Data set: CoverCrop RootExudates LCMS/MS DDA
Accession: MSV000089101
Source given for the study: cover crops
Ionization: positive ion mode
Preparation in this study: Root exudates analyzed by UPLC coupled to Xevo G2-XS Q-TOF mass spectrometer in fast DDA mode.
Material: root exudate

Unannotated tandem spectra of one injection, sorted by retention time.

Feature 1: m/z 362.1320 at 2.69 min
abundant (30-100%): m/z 119.0547 / 213.0902
less abundant (5-30%): m/z 108.0487 / 119.0470 / 129.0558 / 132.0680 / 183.0757 / 183.0869 / 242.2725 / 362.1351

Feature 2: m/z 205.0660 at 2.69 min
abundant (30-100%): m/z 133.0770 / 133.0889 / 190.0751
less abundant (5-30%): m/z 119.0590 / 134.0820 / 145.0545 / 147.1177 / 162.0774 / 173.0486 / 190.0646

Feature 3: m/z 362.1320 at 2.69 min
abundant (30-100%): m/z 132.0634 / 213.0898 / 344.1717
less abundant (5-30%): m/z 95.0629 / 111.0680 / 119.0556 / 132.0693 / 176.9865 / 262.0428 / 263.0550

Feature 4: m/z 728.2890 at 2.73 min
abundant (30-100%): m/z 710.2788 / 728.2963
less abundant (5-30%): m/z 97.0290 / 115.0401 / 214.1430 / 232.1498 / 441.3389 / 710.2991 / 711.2768 / 711.3157

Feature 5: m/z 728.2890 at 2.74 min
abundant (30-100%): m/z 578.2656 / 710.2760 / 710.2994 / 711.2977
less abundant (5-30%): m/z 115.0387 / 214.1468 / 215.1454 / 232.1535 / 405.0888 / 596.2526

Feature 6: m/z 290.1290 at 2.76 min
abundant (30-100%): m/z 111.0442 / 128.0712 / 172.0601 / 254.1407 / 272.1499
less abundant (5-30%): m/z 96.0423 / 96.0478 / 173.0672 / 273.1515 / 274.0733

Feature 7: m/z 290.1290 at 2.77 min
abundant (30-100%): m/z 96.0473 / 111.0454 / 128.0694 / 172.0617 / 254.1429 / 272.1519 / 274.0746
less abundant (5-30%): m/z 128.0751 / 254.1534 / 275.0901

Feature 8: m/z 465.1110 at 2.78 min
abundant (30-100%): m/z 150.0906 / 155.9945 / 172.9852 / 177.0533 / 180.0863 / 286.1722 / 323.1969 / 349.1334 / 362.1154 / 384.1541

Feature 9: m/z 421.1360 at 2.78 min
abundant (30-100%): m/z 109.0348 / 217.1124 / 360.1634 / 404.1901 / 421.1374
less abundant (5-30%): m/z 222.1319 / 359.0693 / 361.1494 / 393.2498 / 402.9829

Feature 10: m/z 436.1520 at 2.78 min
abundant (30-100%): m/z 152.0845 / 228.0090 / 245.0678 / 258.1358 / 267.0587 / 282.1223 / 292.1622 / 346.1434 / 376.1679 / 436.1552

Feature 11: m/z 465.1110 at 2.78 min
abundant (30-100%): m/z 205.0700 / 244.1547 / 262.1495 / 262.2104 / 346.1335 / 359.0966 / 376.1531 / 395.1169 / 423.1671 / 449.2082

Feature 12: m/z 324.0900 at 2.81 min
abundant (30-100%): m/z 288.1006 / 306.1075
less abundant (5-30%): m/z 96.0520 / 111.0449 / 145.0204 / 171.0567 / 172.0667 / 244.1166 / 306.1210 / 307.1133
